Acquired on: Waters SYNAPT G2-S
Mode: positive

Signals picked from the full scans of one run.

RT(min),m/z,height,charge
0.63,237.054,2.4e3,-
0.63,164.107,2.3e3,-
0.64,234.149,1.7e5,1
0.64,175.148,2.0e4,1
0.64,121.101,1.3e4,1
0.64,193.159,1.2e4,-
0.64,211.169,1.2e4,-
0.64,119.086,5.9e3,-
0.64,176.107,5.2e3,-
0.64,251.161,5.1e3,-
0.64,203.118,5.0e3,-
0.64,192.138,4.0e3,-
0.64,146.060,3.4e3,-
0.64,148.076,2.7e3,-
0.64,287.054,2.6e3,1
0.66,230.118,8.1e3,-
0.66,353.030,6.5e3,-
0.66,174.091,4.9e3,-
0.66,173.132,4.1e3,-
0.66,355.047,3.7e3,-
0.66,193.133,3.2e3,-
0.66,193.050,2.9e3,-
0.66,112.076,2.8e3,-
0.66,176.070,2.4e3,-
0.68,134.060,4.9e5,-
0.68,351.016,4.6e4,1
0.68,106.065,2.9e4,-
0.68,337.037,1.3e4,-
0.68,118.065,6.3e3,-
0.68,105.034,5.2e3,-
0.68,190.017,4.0e3,-
0.68,132.044,3.8e3,-
0.68,246.112,3.7e3,-
0.68,211.144,3.6e3,-
0.68,133.052,2.8e3,-
0.69,177.102,1.7e4,-
0.69,301.070,1.2e4,1
0.69,110.060,9.0e3,-
0.69,225.160,5.0e3,-
0.71,335.021,1.2e5,-
0.71,179.143,1.6e4,-
0.71,162.055,6.8e3,-
0.71,166.086,3.0e3,-
0.71,196.097,2.7e3,-
0.73,122.060,9.1e4,-
0.73,202.017,7.9e4,-
0.73,318.136,1.1e4,-
0.73,209.128,7.2e3,-
0.73,139.074,6.0e3,-
0.73,177.163,5.9e3,-
0.73,190.086,5.1e3,-
0.73,165.127,5.0e3,-
0.73,153.090,4.2e3,-
0.73,149.060,4.0e3,-
0.73,140.071,3.2e3,-
0.73,172.076,2.9e3,-
0.73,180.102,2.8e3,-
0.73,205.159,2.4e3,-
0.75,344.152,1.1e5,1
0.75,300.216,4.1e4,1
0.75,168.113,2.8e4,-
0.75,234.149,2.6e4,1
0.75,298.096,1.9e4,-
0.75,219.138,1.7e4,-
0.75,136.062,1.3e4,-
0.75,166.050,1.1e4,-
0.75,151.112,1.1e4,-
0.75,174.091,1.0e4,-
0.75,126.022,9.3e3,-
0.75,133.086,9.1e3,-
0.75,283.174,8.7e3,-
0.75,268.153,8.6e3,1
0.75,237.123,8.4e3,-
0.75,175.126,7.6e3,-
0.75,205.122,7.4e3,-
0.75,121.101,6.5e3,-
0.75,262.111,6.3e3,-
0.75,281.106,6.1e3,-
0.75,185.080,6.0e3,-
0.75,177.112,5.9e3,-
0.75,223.133,5.7e3,-
0.75,328.205,5.5e3,-
0.75,316.121,5.4e3,-
0.75,133.101,5.4e3,-
0.75,123.117,5.4e3,-
0.75,109.101,5.3e3,-
0.75,235.107,5.3e3,-
0.75,349.182,5.3e3,-
0.75,237.148,5.2e3,-
0.75,220.063,5.0e3,-
0.75,149.096,5.0e3,-
0.75,191.107,4.8e3,-
0.75,177.127,4.7e3,-
0.75,189.102,4.6e3,-
0.75,146.060,4.5e3,-
0.75,305.156,4.5e3,-
0.75,137.096,4.4e3,-
0.75,221.153,4.4e3,-
0.75,147.117,4.3e3,-
0.75,145.101,4.2e3,-
